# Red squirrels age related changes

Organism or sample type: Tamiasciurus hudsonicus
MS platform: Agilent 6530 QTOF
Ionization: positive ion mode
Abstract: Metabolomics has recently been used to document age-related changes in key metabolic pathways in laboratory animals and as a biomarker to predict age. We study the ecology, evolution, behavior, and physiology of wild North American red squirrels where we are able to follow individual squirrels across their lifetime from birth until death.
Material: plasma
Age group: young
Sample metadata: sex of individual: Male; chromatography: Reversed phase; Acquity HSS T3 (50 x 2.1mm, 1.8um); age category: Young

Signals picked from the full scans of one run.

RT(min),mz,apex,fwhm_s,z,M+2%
2.22,247.129,6.3e3,8,1,-
2.23,94.065,7.2e3,9,-,-
2.23,231.075,6.1e3,9,-,-
2.23,163.085,4.5e3,10,-,-
2.24,136.075,6.1e3,9,-,-
2.24,374.139,5.5e3,10,-,-
2.25,158.153,4.3e3,7,-,-
2.26,289.089,4.2e3,6,-,-
2.29,191.045,8.8e3,9,-,-
2.30,101.060,9.6e3,5,-,-
2.30,141.052,9.6e3,5,-,-
2.31,169.061,9.1e3,10,-,-
2.32,367.151,4.6e3,13,1,-
2.32,151.096,4.4e3,9,1,-
2.32,161.565,3.6e3,5,-,-
2.32,161.019,3.2e3,15,-,-
2.33,153.064,8.6e3,4,-,-
2.33,82.990,4.8e3,11,-,-
2.33,215.088,3.6e3,13,-,-
2.33,185.042,4.5e3,6,-,-
2.34,185.046,4.7e3,10,-,-
2.35,231.032,5.5e3,6,1,-
2.38,199.061,3.7e3,9,-,-
2.40,158.003,3.4e3,35,-,-
2.41,125.058,6.4e3,7,-,-
2.41,298.115,3.4e3,6,-,-
2.42,125.986,1.2e4,44,-,-
2.43,141.959,1.6e4,46,-,-
2.43,172.977,6.1e3,33,-,-
2.43,84.960,4.3e3,45,-,-
2.43,279.102,8.0e3,3,1,-
2.44,279.099,6.4e3,6,-,-
2.48,172.942,5.0e3,10,-,-
2.52,137.013,4.8e3,6,-,-
2.54,247.093,6.3e3,5,-,-
2.56,103.023,8.2e3,8,-,-
2.57,733.121,7.7e3,7,1,20
2.58,148.044,3.5e3,6,-,-
2.58,100.081,7.0e3,9,1,-
2.58,298.080,4.7e3,10,1,-
2.60,239.046,7.8e3,9,-,-
2.62,269.940,5.1e3,7,-,-
2.62,390.090,3.8e3,5,-,-
2.63,534.195,6.0e3,4,1,-
2.70,61.039,4.1e3,10,-,-
2.71,182.981,3.5e3,3,-,-
2.72,283.103,3.5e3,5,-,-
2.74,223.082,3.9e3,5,-,-
2.75,202.142,1.7e4,5,-,-
2.75,298.115,3.8e3,6,-,-
2.78,86.096,4.2e3,25,-,-
2.78,158.002,3.9e3,17,-,-
2.78,173.127,3.3e3,5,-,-
2.79,132.101,8.8e3,54,-,-
2.80,203.059,3.7e3,8,-,-
2.83,265.080,4.4e3,7,-,-
2.84,137.046,5.2e3,10,1,-
2.84,260.093,4.6e3,6,-,-
2.88,157.083,7.3e3,8,-,-
2.89,311.124,6.4e3,4,1,-
2.90,247.025,1.8e4,4,1,6
2.90,225.044,3.5e3,4,-,-
2.91,199.106,3.4e3,12,-,-
2.93,485.091,8.8e3,8,1,6
2.93,276.180,8.4e3,7,1,-
2.96,328.139,5.1e3,9,1,-
2.98,207.087,1.3e4,11,-,-
2.98,141.052,8.0e3,9,-,-
2.98,229.076,3.9e3,11,-,-
3.00,203.051,3.5e3,13,-,-
3.02,185.077,2.1e4,7,1,-
3.02,127.075,7.9e3,10,1,-
3.03,172.976,6.6e3,56,-,-
3.03,209.072,5.9e3,7,-,-
3.03,182.079,4.5e3,15,-,-
3.04,158.081,1.4e4,5,-,-
3.04,140.069,4.2e3,4,-,-
3.05,158.010,3.4e3,4,-,-
3.07,167.047,1.5e4,8,1,-
3.07,189.028,1.1e4,7,1,-
3.08,144.101,4.8e3,7,-,-
3.08,182.985,4.6e3,53,-,-
3.11,218.972,4.0e3,7,-,-
3.13,253.980,3.7e3,8,-,-
3.15,142.085,3.5e3,39,-,-
3.16,382.179,3.5e3,5,1,-
3.18,171.064,6.8e3,6,1,-
3.21,178.091,6.5e3,7,-,-
3.22,200.072,1.2e4,6,-,-
3.27,146.117,1.0e4,7,1,-
3.31,144.101,2.1e4,7,-,-
3.31,385.194,3.6e3,7,1,-
3.34,158.004,3.7e3,23,-,-
3.37,384.115,6.3e3,6,1,-
3.38,150.054,4.0e3,11,-,-
3.39,129.537,6.5e3,5,-,-
3.41,216.067,1.1e4,6,1,8
3.45,167.047,7.1e3,6,-,-
3.48,248.097,3.6e3,4,-,-
3.49,261.102,5.1e3,6,-,-
